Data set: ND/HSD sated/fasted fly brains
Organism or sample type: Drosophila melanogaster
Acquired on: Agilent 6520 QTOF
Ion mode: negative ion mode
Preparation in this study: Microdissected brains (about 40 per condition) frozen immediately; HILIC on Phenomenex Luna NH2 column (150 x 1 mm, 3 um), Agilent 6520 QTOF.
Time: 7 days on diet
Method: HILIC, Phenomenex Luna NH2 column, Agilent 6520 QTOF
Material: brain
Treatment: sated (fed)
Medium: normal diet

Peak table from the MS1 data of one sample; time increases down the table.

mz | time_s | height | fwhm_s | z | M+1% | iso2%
339.900 | 1457 | 7.8e2 | 8 | - | - | -
658.791 | 1458 | 9.5e2 | 104 | - | - | -
554.816 | 1458 | 9.5e2 | 113 | - | - | -
253.020 | 1458 | 7.1e2 | 42 | - | - | -
314.893 | 1459 | 1.1e3 | 14 | - | - | -
255.236 | 1459 | 9.8e2 | 15 | - | - | -
595.799 | 1459 | 9.0e2 | 34 | - | - | -
516.800 | 1459 | 8.6e2 | 22 | - | - | -
214.913 | 1460 | 2.0e3 | 30 | - | - | -
134.975 | 1460 | 9.2e2 | 8 | - | - | -
287.912 | 1460 | 7.6e2 | 38 | - | - | -
478.840 | 1461 | 7.5e2 | 5 | - | - | -
192.905 | 1462 | 2.2e3 | 15 | - | - | -
442.870 | 1462 | 1.3e3 | 79 | - | - | -
343.998 | 1463 | 7.9e2 | 8 | - | - | -
371.865 | 1464 | 9.8e2 | 8 | - | - | -
655.793 | 1465 | 1.1e3 | 78 | - | - | -
275.881 | 1465 | 8.1e2 | 117 | - | - | -
276.879 | 1466 | 7.9e2 | 4 | - | - | -
339.896 | 1467 | 8.6e2 | 5 | - | - | -
544.846 | 1467 | 8.2e2 | 29 | - | - | -
358.879 | 1469 | 1.4e3 | 165 | - | - | -
291.084 | 1469 | 8.8e2 | 26 | - | - | -
330.847 | 1469 | 8.4e2 | 25 | - | - | -
176.980 | 1469 | 8.0e2 | 27 | - | - | -
208.068 | 1470 | 7.7e2 | 5 | - | - | -
501.839 | 1471 | 1.3e3 | 61 | - | - | -
379.908 | 1471 | 1.0e3 | 71 | - | - | -
372.972 | 1471 | 8.0e2 | 30 | - | - | -
374.855 | 1472 | 1.5e3 | 45 | - | - | -
176.931 | 1472 | 1.4e3 | 44 | - | - | -
681.791 | 1472 | 8.8e2 | 39 | - | - | -
455.835 | 1473 | 1.5e3 | 188 | - | - | -
186.974 | 1475 | 1.3e3 | 83 | - | - | -
761.768 | 1475 | 8.4e2 | 78 | - | - | -
413.825 | 1476 | 1.5e3 | 20 | - | - | -
374.852 | 1476 | 1.3e3 | 20 | - | - | -
176.046 | 1476 | 1.1e3 | 21 | - | - | -
691.981 | 1476 | 7.3e2 | 7 | - | - | -
212.915 | 1477 | 1.3e3 | 27 | - | - | -
272.883 | 1477 | 1.2e3 | 15 | - | - | -
317.892 | 1477 | 7.4e2 | 13 | - | - | -
260.920 | 1478 | 1.4e3 | 146 | - | - | -
255.232 | 1478 | 9.3e2 | 44 | - | - | -
364.892 | 1478 | 8.3e2 | 5 | - | - | -
192.903 | 1479 | 2.8e3 | 104 | - | - | -
285.047 | 1479 | 7.6e2 | 56 | - | - | -
1002.922 | 1480 | 1.6e3 | 7 | - | - | -
1030.011 | 1480 | 1.5e3 | 4 | - | - | -
691.973 | 1480 | 1.4e3 | 9 | - | - | -
141.016 | 1480 | 1.2e3 | 8 | - | - | -
155.061 | 1480 | 1.1e3 | 146 | - | - | -
150.937 | 1480 | 1.0e3 | 22 | - | - | -
983.994 | 1480 | 7.6e2 | 23 | - | - | -
967.999 | 1480 | 7.3e2 | 28 | - | - | -
283.264 | 1480 | 7.2e2 | 11 | - | - | -
596.815 | 1481 | 1.3e3 | 122 | - | - | -
314.897 | 1481 | 1.0e3 | 13 | - | - | -
254.905 | 1482 | 1.4e3 | 5 | - | - | -
212.912 | 1482 | 1.1e3 | 12 | - | - | -
459.828 | 1482 | 7.3e2 | 16 | - | - | -
311.903 | 1483 | 1.6e3 | 155 | - | - | -
432.830 | 1483 | 8.2e2 | 52 | - | - | -
372.967 | 1483 | 8.2e2 | 40 | - | - | -
516.796 | 1483 | 8.0e2 | 8 | - | - | -
276.882 | 1483 | 7.4e2 | 15 | - | - | -
276.927 | 1483 | 7.3e2 | 18 | - | - | -
353.858 | 1484 | 1.2e3 | 199 | - | - | -
640.783 | 1484 | 8.4e2 | 26 | - | - | -
502.837 | 1485 | 8.4e2 | 90 | - | - | -
132.937 | 1486 | 2.6e3 | 101 | - | - | -
413.875 | 1486 | 1.5e3 | 12 | - | - | -
252.923 | 1486 | 1.0e3 | 136 | - | - | -
595.803 | 1486 | 8.7e2 | 19 | - | - | -
176.978 | 1488 | 8.8e2 | 19 | - | - | -
254.958 | 1489 | 1.0e3 | 26 | - | - | -
621.824 | 1489 | 8.8e2 | 133 | - | - | -
285.101 | 1489 | 7.3e2 | 9 | - | - | -
254.907 | 1490 | 1.3e3 | 29 | - | - | -
553.814 | 1490 | 9.8e2 | 7 | - | - | -
630.796 | 1490 | 7.5e2 | 40 | - | - | -
681.790 | 1492 | 8.3e2 | 24 | - | - | -
520.847 | 1493 | 1.7e3 | 224 | - | - | -
378.990 | 1493 | 1.1e3 | 31 | - | - | -
374.856 | 1493 | 9.8e2 | 11 | - | - | -
339.900 | 1494 | 9.7e2 | 11 | - | - | -
1041.034 | 1495 | 1.6e3 | 11 | - | - | -
502.840 | 1495 | 9.2e2 | 26 | - | - | -
138.937 | 1496 | 1.5e3 | 71 | - | - | -
343.996 | 1496 | 7.4e2 | 26 | - | - | -
348.857 | 1497 | 7.5e2 | 31 | - | - | -
786.760 | 1497 | 7.2e2 | 26 | - | - | -
196.904 | 1498 | 1.4e3 | 14 | - | - | -
655.797 | 1498 | 1.1e3 | 28 | - | - | -
478.837 | 1498 | 7.9e2 | 23 | - | - | -
699.792 | 1498 | 7.2e2 | 10 | - | - | -
259.922 | 1499 | 1.8e3 | 52 | - | - | -
499.842 | 1499 | 1.4e3 | 81 | - | - | -
330.906 | 1499 | 1.2e3 | 23 | - | - | -
553.820 | 1499 | 9.9e2 | 15 | - | - | -
595.792 | 1500 | 9.5e2 | 24 | - | - | -
150.941 | 1500 | 8.8e2 | 32 | - | - | -
319.888 | 1501 | 8.1e2 | 46 | - | - | -
339.897 | 1503 | 9.0e2 | 38 | - | - | -
254.955 | 1504 | 7.4e2 | 6 | - | - | -
613.787 | 1505 | 7.8e2 | 33 | - | - | -
275.880 | 1505 | 7.8e2 | 45 | - | - | -
413.824 | 1507 | 1.3e3 | 8 | - | - | -
956.969 | 1507 | 7.9e2 | 11 | - | - | -
374.854 | 1510 | 1.3e3 | 60 | - | - | -
176.931 | 1510 | 1.1e3 | 37 | - | - | -
502.833 | 1510 | 8.5e2 | 11 | - | - | -
579.815 | 1512 | 2.6e3 | 205 | - | - | -
272.883 | 1512 | 8.6e2 | 17 | - | - | -
254.954 | 1512 | 7.6e2 | 13 | - | - | -
1002.931 | 1514 | 1.3e3 | 10 | - | - | -
413.874 | 1514 | 1.2e3 | 6 | - | - | -
374.851 | 1514 | 1.1e3 | 11 | - | - | -
122.032 | 1515 | 1.6e3 | 8 | - | - | -
212.912 | 1515 | 1.2e3 | 32 | - | - | -
595.803 | 1515 | 7.4e2 | 8 | - | - | -
354.855 | 1516 | 1.3e3 | 80 | - | - | -
134.972 | 1516 | 8.4e2 | 81 | - | - | -
276.930 | 1516 | 7.7e2 | 40 | - | - | -
691.975 | 1517 | 2.3e3 | 6 | - | - | -
1030.012 | 1517 | 2.1e3 | 7 | - | - | -
1062.017 | 1517 | 1.2e3 | 9 | - | - | -
141.016 | 1517 | 1.2e3 | 6 | - | - | -
794.012 | 1517 | 1.1e3 | 7 | - | - | -
208.069 | 1517 | 8.9e2 | 50 | - | - | -
276.878 | 1517 | 7.3e2 | 12 | - | - | -
253.017 | 1517 | 7.3e2 | 30 | - | - | -
658.790 | 1519 | 1.2e3 | 184 | 1 | 52 | -
260.918 | 1521 | 1.2e3 | 12 | - | - | -
212.915 | 1523 | 7.8e2 | 6 | - | - | -
492.802 | 1524 | 8.7e2 | 9 | - | - | -
214.914 | 1525 | 1.7e3 | 47 | - | - | -
416.872 | 1525 | 1.6e3 | 113 | - | - | -
255.236 | 1525 | 8.1e2 | 7 | - | - | -
166.025 | 1526 | 1.4e3 | 15 | - | - | -
176.045 | 1526 | 1.2e3 | 43 | - | - | -
186.977 | 1526 | 9.7e2 | 10 | - | - | -
150.939 | 1527 | 7.8e2 | 29 | - | - | -
138.939 | 1528 | 1.1e3 | 15 | - | - | -
255.233 | 1529 | 8.5e2 | 42 | - | - | -
435.086 | 1529 | 7.2e2 | 9 | - | - | -
198.954 | 1530 | 8.8e2 | 32 | - | - | -
637.785 | 1531 | 1.1e3 | 158 | - | - | -
655.793 | 1532 | 1.2e3 | 25 | - | - | -
196.907 | 1533 | 1.2e3 | 27 | - | - | -
550.767 | 1533 | 8.1e2 | 71 | - | - | -
431.836 | 1533 | 7.9e2 | 33 | - | - | -
516.797 | 1535 | 7.3e2 | 19 | - | - | -
630.793 | 1535 | 7.2e2 | 62 | - | - | -
233.045 | 1536 | 7.1e2 | 25 | - | - | -
186.974 | 1537 | 1.3e3 | 29 | - | - | -
285.044 | 1537 | 8.0e2 | 11 | - | - | -
194.938 | 1538 | 2.5e3 | 16 | - | - | -
254.904 | 1539 | 1.4e3 | 16 | - | - | -
272.883 | 1539 | 1.0e3 | 11 | - | - | -
313.899 | 1540 | 8.6e2 | 43 | - | - | -
254.958 | 1540 | 8.4e2 | 22 | - | - | -
416.870 | 1541 | 1.2e3 | 10 | - | - | -
399.866 | 1541 | 1.1e3 | 12 | - | - | -
272.879 | 1544 | 9.9e2 | 27 | - | - | -
314.893 | 1545 | 1.0e3 | 14 | - | - | -
260.920 | 1546 | 1.3e3 | 28 | - | - | -
176.980 | 1546 | 7.6e2 | 27 | - | - | -
233.048 | 1546 | 7.2e2 | 12 | - | - | -
502.835 | 1547 | 1.0e3 | 32 | - | - | -
655.795 | 1547 | 9.9e2 | 20 | - | - | -
432.832 | 1547 | 8.1e2 | 30 | - | - | -
212.913 | 1548 | 1.1e3 | 8 | - | - | -
197.038 | 1548 | 9.2e2 | 25 | - | - | -
176.046 | 1550 | 1.0e3 | 29 | - | - | -
330.847 | 1551 | 9.7e2 | 21 | - | - | -
700.797 | 1552 | 1.2e3 | 285 | - | - | -
253.020 | 1553 | 7.6e2 | 42 | - | - | -
332.880 | 1554 | 7.5e2 | 15 | - | - | -
716.760 | 1556 | 7.8e2 | 116 | - | - | -
348.856 | 1556 | 7.2e2 | 5 | - | - | -
595.789 | 1557 | 9.3e2 | 10 | - | - | -
276.929 | 1558 | 7.5e2 | 17 | - | - | -
637.784 | 1559 | 9.3e2 | 29 | - | - | -
198.955 | 1559 | 8.8e2 | 21 | - | - | -
413.853 | 1560 | 1.3e3 | 15 | - | - | -
416.870 | 1561 | 1.5e3 | 10 | - | - | -
358.881 | 1561 | 1.3e3 | 98 | - | - | -
353.856 | 1561 | 1.2e3 | 20 | - | - | -
490.797 | 1562 | 1.3e3 | 19 | - | - | -
339.896 | 1562 | 1.2e3 | 38 | - | - | -
314.891 | 1562 | 1.1e3 | 10 | - | - | -
431.837 | 1562 | 7.9e2 | 29 | - | - | -
1002.915 | 1562 | 7.6e2 | 10 | - | - | -
313.906 | 1563 | 7.3e2 | 9 | - | - | -
550.768 | 1564 | 8.3e2 | 34 | - | - | -
276.880 | 1565 | 7.6e2 | 34 | - | - | -
176.932 | 1566 | 1.3e3 | 18 | - | - | -
441.872 | 1568 | 1.6e3 | 214 | - | - | -
275.880 | 1568 | 9.0e2 | 18 | - | - | -
